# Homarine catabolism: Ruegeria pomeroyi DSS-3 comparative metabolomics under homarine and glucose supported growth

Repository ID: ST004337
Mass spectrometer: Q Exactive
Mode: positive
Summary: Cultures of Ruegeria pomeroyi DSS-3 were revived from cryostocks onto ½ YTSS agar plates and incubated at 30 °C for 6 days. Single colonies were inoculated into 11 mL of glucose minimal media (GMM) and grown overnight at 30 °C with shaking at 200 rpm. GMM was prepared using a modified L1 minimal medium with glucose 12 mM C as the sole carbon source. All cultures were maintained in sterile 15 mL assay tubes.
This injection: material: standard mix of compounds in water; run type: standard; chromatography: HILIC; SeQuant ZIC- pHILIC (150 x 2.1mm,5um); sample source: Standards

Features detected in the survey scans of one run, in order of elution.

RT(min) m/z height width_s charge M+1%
9.42 445.167 6.2e4 10 - -
9.42 153.041 5.8e4 15 - -
9.42 161.541 4.9e4 13 - -
9.42 189.031 3.7e4 16 - -
9.42 245.107 3.7e4 10 - -
9.42 367.094 3.5e4 7 - -
9.44 286.104 1.3e5 17 - -
9.44 127.021 7.7e4 15 - -
9.44 131.034 5.3e4 16 - -
9.44 226.180 4.5e4 30 - -
9.44 159.076 4.3e4 18 - -
9.44 198.185 4.0e4 40 - -
9.44 88.113 3.7e4 14 - -
9.44 169.044 3.2e4 10 - -
9.44 99.057 2.6e4 7 - -
9.45 85.029 4.1e4 17 - -
9.47 492.323 4.1e4 13 - -
9.47 146.070 3.9e4 18 - -
9.47 67.042 2.9e4 5 - -
9.48 110.072 1.6e5 6 - -
9.48 122.071 1.5e5 5 - -
9.48 114.066 1.4e5 4 - -
9.48 126.103 1.3e5 7 - -
9.48 69.045 1.3e5 6 - -
9.48 111.092 1.2e5 5 - -
9.48 99.056 1.1e5 12 - -
9.48 113.071 1.1e5 8 - -
9.48 131.082 9.0e4 6 - -
9.48 125.082 8.7e4 14 - -
9.48 127.087 8.3e4 11 - -
9.48 84.056 8.1e4 5 - -
9.48 156.077 8.0e4 4 - -
9.48 151.097 7.0e4 6 - -
9.48 129.066 5.7e4 20 - -
9.48 100.040 3.7e4 14 - -
9.48 162.614 3.6e4 13 - -
9.48 95.019 2.5e4 5 - -
9.51 471.069 1.6e5 12 - -
9.51 141.000 7.5e4 15 - -
9.51 493.051 7.0e4 14 - -
